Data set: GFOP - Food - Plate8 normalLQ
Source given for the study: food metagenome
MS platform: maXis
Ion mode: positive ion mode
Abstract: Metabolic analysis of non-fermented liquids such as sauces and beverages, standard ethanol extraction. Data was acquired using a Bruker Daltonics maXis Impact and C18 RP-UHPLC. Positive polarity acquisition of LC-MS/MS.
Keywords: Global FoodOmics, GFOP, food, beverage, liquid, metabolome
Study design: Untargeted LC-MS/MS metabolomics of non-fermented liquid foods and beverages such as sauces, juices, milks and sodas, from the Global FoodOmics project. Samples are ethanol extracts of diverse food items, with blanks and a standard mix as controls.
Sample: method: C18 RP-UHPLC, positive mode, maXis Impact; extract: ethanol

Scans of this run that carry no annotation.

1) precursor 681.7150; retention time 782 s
peakList = [(409.2660,24),(585.3849,21),(645.4895,29),(645.9824,30),(670.4589,27),(670.7065,24),(678.4824,34),(678.5842,42),(678.6483,31),(678.8511,67),(678.9624,42),(679.0494,50),(679.4959,215),(679.5852,29),(679.8884,21),(680.0004,169),(680.1232,21),(681.7129,999)]

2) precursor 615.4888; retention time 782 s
peakList = [(611.9227,23),(612.1714,51),(612.4246,65),(612.6744,50),(612.8696,7),(612.9219,26),(613.3821,10),(613.4462,22),(613.5071,12),(613.9496,10),(615.4907,999)]

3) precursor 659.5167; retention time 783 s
peakList = [(117.0933,10),(240.2323,8),(417.2697,7),(504.3337,9),(635.9321,7),(655.5739,7),(656.2003,8),(656.4485,37),(656.5505,9),(656.5942,12),(656.6915,8),(656.9597,7),(657.3735,9),(657.4745,42),(657.5505,21),(657.8839,7),(657.9933,22),(659.5171,999)]

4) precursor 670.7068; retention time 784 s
peakList = [(240.2364,15),(365.1115,21),(410.7613,15),(496.3455,15),(575.3898,15),(634.4387,14),(667.2257,18),(667.4197,33),(667.4971,567),(667.5807,82),(667.6567,22),(667.7126,15),(667.9974,501),(668.5001,252),(668.5833,22),(668.8773,15),(669.0051,95),(670.7063,999)]

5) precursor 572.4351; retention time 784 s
peakList = [(206.8950,12),(365.1077,15),(396.2445,14),(569.3312,17),(569.3989,34),(569.8920,12),(572.4344,999)]

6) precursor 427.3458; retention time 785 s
peakList = [(90.9780,6),(184.8950,6),(365.1094,20),(387.2427,16),(424.4925,89),(425.2955,9),(425.3712,16),(425.5027,43),(427.3449,999)]

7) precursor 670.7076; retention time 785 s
peakList = [(240.2367,15),(351.2245,14),(365.1082,30),(409.2665,22),(424.2778,16),(431.2791,25),(438.2972,16),(554.3676,17),(659.4587,24),(667.0314,20),(667.4022,25),(667.4957,541),(667.5859,63),(667.9968,449),(668.4990,259),(668.5802,29),(668.9963,54),(670.7067,999)]

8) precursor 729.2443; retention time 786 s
peakList = [(117.0945,29),(184.0758,141),(335.2682,35),(337.2787,80),(339.2938,39),(365.1111,34),(591.5436,32),(714.7360,29),(725.3970,32),(725.7412,79),(725.8356,37),(725.8872,54),(725.9904,84),(726.1712,33),(726.2425,60),(726.3792,39),(726.4998,55),(729.2433,999)]

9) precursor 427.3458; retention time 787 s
peakList = [(184.8933,13),(365.1090,35),(387.2387,16),(424.4946,135),(425.2894,11),(425.3601,18),(425.4964,72),(427.3456,999)]

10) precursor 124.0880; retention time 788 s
peakList = [(62.9318,47),(83.0615,243),(106.0629,46),(107.0637,75),(108.0674,45),(124.0884,999)]

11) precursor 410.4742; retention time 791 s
peakList = [(184.0754,86),(242.2846,134),(410.4747,999)]
